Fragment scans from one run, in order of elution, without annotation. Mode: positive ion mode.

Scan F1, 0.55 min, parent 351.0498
(202.956;0.09)
(220.967;0.14)
(237.069;1.00)
(238.071;0.09)
(262.977;0.06)
(304.988;0.15)
(322.999;0.62)
(324.001;0.08)
(332.983;0.07)
(346.015;0.08)

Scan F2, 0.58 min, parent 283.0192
(96.921;0.06)
(98.919;0.05)
(110.071;0.08)
(151.084;0.11)
(155.043;0.26)
(164.930;1.00)
(186.912;0.14)
(203.053;0.08)
(204.921;0.05)
(283.019;0.30)

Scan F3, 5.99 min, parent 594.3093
(65.942;0.04)
(119.152;0.04)
(576.297;0.16)
(594.311;1.00)

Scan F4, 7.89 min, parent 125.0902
(83.060;0.33)
(84.044;0.09)
(107.060;0.07)
(125.091;1.00)

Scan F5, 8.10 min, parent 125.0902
(83.060;0.31)
(84.044;0.04)
(84.064;0.03)
(107.060;0.06)
(125.091;1.00)

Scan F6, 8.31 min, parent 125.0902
(83.060;0.33)
(107.061;0.05)
(125.091;1.00)

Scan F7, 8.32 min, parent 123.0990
(82.065;1.00)
(83.060;0.36)

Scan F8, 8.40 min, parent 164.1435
(122.096;0.08)
(123.092;1.00)
(124.087;0.20)
(124.095;0.06)
(164.143;0.94)

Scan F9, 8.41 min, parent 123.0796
(82.065;1.00)
(83.060;0.28)

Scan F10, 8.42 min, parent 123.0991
(82.065;1.00)
(83.060;0.31)

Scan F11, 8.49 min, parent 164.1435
(122.097;0.06)
(123.092;1.00)
(124.087;0.16)
(124.095;0.04)
(164.143;0.74)

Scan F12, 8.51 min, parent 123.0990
(82.065;1.00)

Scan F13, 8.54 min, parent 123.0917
(82.065;0.02)
(123.092;1.00)

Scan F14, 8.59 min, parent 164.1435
(122.096;0.05)
(123.092;1.00)
(124.087;0.08)
(124.095;0.06)
(164.143;0.56)

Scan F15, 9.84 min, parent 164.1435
(122.096;0.02)
(123.092;1.00)
(124.095;0.07)
(164.143;0.93)

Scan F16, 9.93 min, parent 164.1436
(121.152;0.01)
(122.096;0.02)
(123.092;0.70)
(124.095;0.04)
(164.143;1.00)

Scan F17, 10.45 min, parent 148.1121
(64.927;0.21)
(105.954;0.07)
(123.964;1.00)
(124.968;0.05)
(148.112;0.47)

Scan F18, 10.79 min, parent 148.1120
(64.927;0.17)
(105.954;0.07)
(123.964;1.00)
(124.968;0.06)
(148.112;0.46)

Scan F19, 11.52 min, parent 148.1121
(64.927;0.20)
(105.954;0.07)
(123.964;1.00)
(124.968;0.07)
(148.112;0.48)

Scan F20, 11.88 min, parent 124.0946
(83.060;1.00)
(107.060;0.23)

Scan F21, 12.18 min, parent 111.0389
(70.040;0.14)
(72.937;0.06)
(87.004;1.00)
(88.004;0.49)
(89.002;0.06)
(90.948;0.04)
(96.009;0.27)
(97.010;0.52)
(98.007;0.16)
(106.015;0.05)

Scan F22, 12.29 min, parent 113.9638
(62.024;0.04)
(71.029;1.00)
(72.081;0.04)
(72.937;0.12)
(80.034;0.50)
(81.996;0.04)
(91.001;0.79)
(92.000;0.11)
(94.045;0.09)
(100.006;0.10)

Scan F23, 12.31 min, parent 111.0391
(56.965;0.02)
(70.040;0.06)
(72.937;0.04)
(77.999;0.04)
(87.004;1.00)
(88.004;0.09)
(96.009;0.25)
(97.010;0.17)
(98.007;0.06)
(99.013;0.02)

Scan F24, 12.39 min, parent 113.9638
(71.029;1.00)
(72.937;0.24)
(80.034;0.47)
(90.948;0.06)
(91.001;0.58)
(91.999;0.11)
(94.045;0.05)
(100.006;0.06)
(100.024;0.05)
(113.964;0.05)

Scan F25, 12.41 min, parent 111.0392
(56.965;0.02)
(70.040;0.04)
(72.937;0.05)
(77.999;0.03)
(87.004;1.00)
(88.004;0.08)
(88.023;0.02)
(96.009;0.25)
(97.010;0.11)
(99.013;0.05)

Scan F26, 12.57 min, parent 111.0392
(70.040;0.02)
(72.937;0.05)
(77.999;0.05)
(87.004;1.00)
(88.004;0.04)
(88.023;0.02)
(90.948;0.02)
(96.009;0.24)
(97.009;0.05)
(99.013;0.03)

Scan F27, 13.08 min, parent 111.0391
(56.965;0.03)
(70.040;0.03)
(70.942;0.04)
(72.937;0.05)
(77.999;0.04)
(87.004;1.00)
(88.004;0.08)
(96.009;0.22)
(97.009;0.08)
(99.013;0.03)

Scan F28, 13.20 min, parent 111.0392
(56.965;0.05)
(70.942;0.04)
(70.958;0.03)
(72.937;0.05)
(77.999;0.04)
(87.004;1.00)
(88.004;0.08)
(88.023;0.05)
(96.009;0.25)
(97.010;0.09)

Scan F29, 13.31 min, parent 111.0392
(56.965;0.08)
(70.942;0.05)
(72.937;0.06)
(77.999;0.05)
(87.004;1.00)
(88.004;0.10)
(88.023;0.09)
(96.009;0.26)
(97.010;0.13)
(97.028;0.05)

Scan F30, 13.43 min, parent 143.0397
(60.958;0.25)
(79.018;0.18)
(84.960;0.44)
(88.023;0.17)
(97.008;0.19)
(102.013;0.06)
(102.970;0.09)
(118.967;0.18)
(120.024;1.00)
(120.965;0.04)

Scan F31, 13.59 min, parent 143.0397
(60.958;0.19)
(79.018;0.05)
(84.960;0.72)
(97.008;0.16)
(102.013;0.05)
(102.970;0.14)
(118.967;0.21)
(120.024;1.00)
(120.965;0.05)
(125.986;0.05)

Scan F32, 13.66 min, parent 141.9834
(59.931;0.14)
(60.958;0.16)
(72.937;0.10)
(97.008;0.12)
(100.024;0.27)
(113.964;0.20)
(118.035;0.10)
(118.967;1.00)
(120.024;0.79)
(141.983;0.18)

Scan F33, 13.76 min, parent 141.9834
(59.931;0.13)
(72.937;0.11)
(97.008;0.09)
(100.024;0.26)
(113.964;0.25)
(118.035;0.10)
(118.967;1.00)
(120.024;0.53)
(131.974;0.09)
(141.983;0.17)

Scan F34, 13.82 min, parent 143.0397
(60.958;0.08)
(84.960;1.00)
(97.008;0.12)
(102.970;0.19)
(113.964;0.06)
(118.967;0.21)
(120.024;0.73)
(120.965;0.05)
(120.981;0.05)
(125.986;0.06)

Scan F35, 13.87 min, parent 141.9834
(59.931;0.16)
(72.937;0.17)
(90.948;0.11)
(100.024;0.30)
(113.964;0.32)
(118.035;0.11)
(118.967;1.00)
(120.024;0.64)
(131.974;0.12)
(141.984;0.15)

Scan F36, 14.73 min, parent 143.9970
(71.049;0.05)
(84.960;1.00)
(99.044;0.18)
(102.970;0.19)
(120.024;0.04)
(120.981;0.06)
(125.986;0.05)
(126.956;0.04)
(127.039;0.05)
(143.997;0.04)

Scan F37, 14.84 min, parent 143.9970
(84.960;1.00)
(99.044;0.17)
(102.970;0.19)
(120.024;0.04)
(120.981;0.06)
(122.019;0.04)
(125.986;0.06)
(126.955;0.04)
(127.039;0.05)
(143.997;0.05)

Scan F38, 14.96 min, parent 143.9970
(71.049;0.05)
(84.960;1.00)
(99.044;0.17)
(102.970;0.21)
(120.024;0.04)
(120.981;0.06)
(125.986;0.05)
(126.955;0.04)
(127.039;0.05)
(143.997;0.04)

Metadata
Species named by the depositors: Mammalia
MS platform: Q Exactive
Study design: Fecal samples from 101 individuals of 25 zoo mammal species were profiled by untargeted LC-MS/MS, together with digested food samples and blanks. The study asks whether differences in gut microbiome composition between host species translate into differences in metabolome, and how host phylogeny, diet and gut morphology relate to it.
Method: LC-MS/MS, Q Exactive, DDA
Extract: 50% methanol
Material: in vitro digested food
Data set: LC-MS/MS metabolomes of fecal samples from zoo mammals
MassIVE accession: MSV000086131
